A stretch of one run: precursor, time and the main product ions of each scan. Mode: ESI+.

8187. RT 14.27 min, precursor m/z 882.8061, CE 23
-----
132.955=5
147.117=6
195.985=6
231.279=5
283.976=6
352.867=6
369.352=100
594.369=6
646.667=6
805.094=6
862.676=7
-----

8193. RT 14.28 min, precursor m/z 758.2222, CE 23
-----
149.045=12
158.876=4
167.056=12
184.074=10
221.084=19
225.043=8
239.095=15
281.051=41
295.103=7
299.061=100
299.082=8
314.717=4
341.019=13
355.070=43
359.029=35
415.038=36
424.135=5
429.088=73
451.878=6
503.108=79
539.021=5
643.656=5
758.224=8
-----

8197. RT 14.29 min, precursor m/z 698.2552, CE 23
-----
90.882=16
102.128=100
221.084=44
225.043=24
239.095=31
295.104=72
369.121=43
388.291=15
392.840=15
397.330=33
420.894=14
425.363=26
453.392=21
509.456=51
537.488=21
635.835=16
640.955=16
644.353=17
-----

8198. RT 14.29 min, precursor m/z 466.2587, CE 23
-----
59.938=87
61.892=86
78.094=96
137.967=87
140.186=100
166.021=89
306.280=86
322.115=95
-----

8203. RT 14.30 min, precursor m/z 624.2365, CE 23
-----
186.859=52
215.240=61
220.167=57
239.094=100
243.024=55
245.044=66
385.839=55
-----

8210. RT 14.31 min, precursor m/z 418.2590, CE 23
-----
89.110=46
144.143=45
202.089=100
418.256=52
-----

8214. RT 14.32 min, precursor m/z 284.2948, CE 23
-----
284.295=100
-----

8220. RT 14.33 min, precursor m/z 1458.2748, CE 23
-----
202.089=7
369.301=30
370.304=6
397.331=53
398.335=10
425.362=55
426.367=12
453.393=60
454.397=12
481.425=47
482.428=13
509.457=27
510.462=10
528.485=8
529.498=32
645.585=9
771.684=23
799.716=22
827.747=13
855.786=7
915.803=6
943.829=9
971.859=18
981.885=6
999.895=18
1027.927=18
1186.016=13
1214.053=22
1215.055=7
1242.087=46
1269.112=11
1270.110=98
1271.111=9
1298.141=100
1299.148=13
1326.171=7
-----

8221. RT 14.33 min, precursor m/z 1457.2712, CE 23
-----
204.146=6
369.300=18
397.332=43
425.363=41
426.366=8
441.219=7
453.394=56
481.426=43
509.460=21
513.196=6
527.482=24
751.260=7
769.669=15
797.701=20
825.730=11
853.772=8
913.782=8
941.816=10
969.850=18
997.877=24
1025.910=16
1053.942=8
1184.007=14
1201.765=7
1212.038=15
1240.065=40
1241.687=7
1268.098=100
1269.113=10
1296.129=90
1297.143=10
-----

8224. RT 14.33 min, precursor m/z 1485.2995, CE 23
-----
167.974=20
333.964=23
385.881=21
397.332=34
425.360=25
481.427=44
510.460=31
554.673=22
607.644=20
636.645=19
684.978=25
1054.947=44
1269.105=27
1297.137=100
1325.165=83
1475.344=21
-----

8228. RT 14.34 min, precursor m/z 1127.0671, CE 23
-----
170.198=80
322.036=79
325.837=78
415.011=84
570.033=90
638.415=93
732.031=88
798.764=100
826.633=90
-----

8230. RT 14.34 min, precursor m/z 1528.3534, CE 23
-----
203.947=92
247.489=86
352.716=100
372.275=81
612.274=96
613.861=84
664.801=93
827.625=86
989.628=86
1105.327=93
-----

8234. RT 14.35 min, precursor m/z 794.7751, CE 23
-----
134.937=61
196.816=62
369.350=100
549.658=58
-----

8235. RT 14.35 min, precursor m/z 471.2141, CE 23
-----
55.994=3
129.935=3
142.083=3
405.321=3
430.932=3
453.940=3
471.214=100
-----

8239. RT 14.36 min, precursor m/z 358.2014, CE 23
-----
61.953=28
358.201=100
-----

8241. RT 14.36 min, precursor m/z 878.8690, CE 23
-----
102.128=54
202.066=16
398.996=13
543.329=9
577.519=100
578.523=31
579.533=74
604.539=26
605.547=65
-----

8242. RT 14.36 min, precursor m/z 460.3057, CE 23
-----
50.082=97
50.561=98
61.490=92
84.947=85
86.809=82
86.963=84
109.298=81
124.641=87
225.312=100
455.726=97
-----

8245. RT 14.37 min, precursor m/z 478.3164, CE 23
-----
88.957=89
223.875=100
305.173=98
321.029=86
395.419=99
438.885=86
-----

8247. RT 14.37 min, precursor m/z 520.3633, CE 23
-----
64.530=85
66.229=87
66.312=85
71.485=84
74.220=85
86.918=97
95.415=85
173.611=100
194.980=91
241.379=92
353.932=87
-----

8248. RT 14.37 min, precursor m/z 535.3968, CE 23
-----
63.966=2
109.073=2
183.157=2
273.961=2
281.052=2
292.168=2
299.061=5
340.858=2
415.038=2
434.256=2
503.105=2
515.364=2
535.396=100
-----

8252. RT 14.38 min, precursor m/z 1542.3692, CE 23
-----
163.772=44
202.089=100
211.879=49
223.357=58
250.058=51
433.070=50
485.663=61
512.868=51
671.144=49
983.295=61
999.099=59
1419.833=65
-----

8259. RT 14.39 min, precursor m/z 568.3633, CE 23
-----
97.085=43
157.166=51
171.168=45
218.229=45
218.825=49
228.897=44
251.748=53
416.318=45
483.269=100
-----

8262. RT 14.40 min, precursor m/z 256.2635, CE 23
-----
256.263=100
-----

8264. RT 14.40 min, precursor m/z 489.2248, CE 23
-----
110.066=1
128.885=1
134.841=1
162.191=1
271.324=1
298.934=1
377.187=2
418.997=1
433.250=2
489.225=100
-----

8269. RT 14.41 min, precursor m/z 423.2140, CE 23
-----
89.060=3
131.160=1
194.892=1
194.905=1
195.071=1
210.163=1
241.736=1
280.752=1
423.214=100
-----

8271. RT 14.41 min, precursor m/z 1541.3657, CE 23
-----
202.089=100
221.634=52
256.843=55
384.617=54
563.247=54
628.476=54
679.817=49
684.138=55
709.267=55
893.231=56
1442.302=58
1478.232=65
-----

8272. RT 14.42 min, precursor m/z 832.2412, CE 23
-----
239.095=14
281.051=16
299.062=26
355.070=100
415.036=15
429.089=21
-----

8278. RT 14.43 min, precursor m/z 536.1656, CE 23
-----
82.962=17
86.970=19
149.943=18
151.124=23
281.051=35
299.062=100
306.093=19
415.036=57
419.981=19
503.106=32
-----

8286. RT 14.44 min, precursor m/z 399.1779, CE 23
-----
116.107=1
134.118=2
380.352=1
381.357=1
399.178=100
-----

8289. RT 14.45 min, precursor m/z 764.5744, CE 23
-----
102.128=100
202.089=11
247.780=7
255.006=6
505.489=6
607.392=9
610.113=6
614.712=6
632.042=5
651.052=7
663.455=22
-----

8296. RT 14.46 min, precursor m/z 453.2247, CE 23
-----
59.918=4
71.085=5
81.070=7
95.086=4
155.143=5
183.174=6
202.089=8
303.722=4
391.433=4
423.493=4
453.224=100
-----

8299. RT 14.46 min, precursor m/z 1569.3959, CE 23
-----
178.099=100
213.748=86
222.901=82
426.522=94
812.053=95
-----

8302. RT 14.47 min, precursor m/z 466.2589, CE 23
-----
54.888=60
55.636=80
80.711=61
107.967=85
116.292=65
149.697=71
162.281=76
345.474=63
381.167=100
-----

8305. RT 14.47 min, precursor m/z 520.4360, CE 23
-----
57.948=85
125.959=100
238.878=92
440.802=96
-----

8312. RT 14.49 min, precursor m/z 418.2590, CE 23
-----
83.916=60
123.109=63
137.038=67
219.895=60
261.044=56
327.753=60
353.056=67
418.258=100
-----

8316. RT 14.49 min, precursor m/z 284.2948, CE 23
-----
284.295=100
-----

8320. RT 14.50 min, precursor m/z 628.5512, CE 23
-----
78.944=79
88.112=100
205.771=71
309.292=66
-----

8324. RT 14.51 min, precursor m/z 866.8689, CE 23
-----
102.128=100
167.194=7
180.892=7
210.089=7
522.907=7
657.956=7
776.715=9
-----

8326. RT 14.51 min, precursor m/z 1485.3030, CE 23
-----
202.089=16
243.195=7
338.766=8
369.298=16
397.331=53
425.362=50
453.395=39
481.425=71
509.456=55
527.480=45
537.489=16
769.670=19
787.681=10
797.702=24
813.697=9
923.808=8
941.815=40
951.832=11
969.849=30
997.883=18
1025.913=20
1053.945=32
1081.974=14
1184.002=25
1212.041=10
1240.066=28
1268.100=53
1283.870=12
1296.127=100
1297.129=11
1324.160=94
1325.153=10
1352.205=15
-----

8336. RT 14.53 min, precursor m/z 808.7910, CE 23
-----
100.917=14
173.198=13
202.089=26
227.065=13
369.352=100
466.987=14
551.026=14
-----

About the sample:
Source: Homo sapiens
Mass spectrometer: Thermo Orbitrap Exploris 240
Treatment: HCMV infection (TB40/E-GFP)
Strain: HFF-hTERT fibroblasts
Time: 72 hours post infection
Material: cultured fibroblast cells
Dataset: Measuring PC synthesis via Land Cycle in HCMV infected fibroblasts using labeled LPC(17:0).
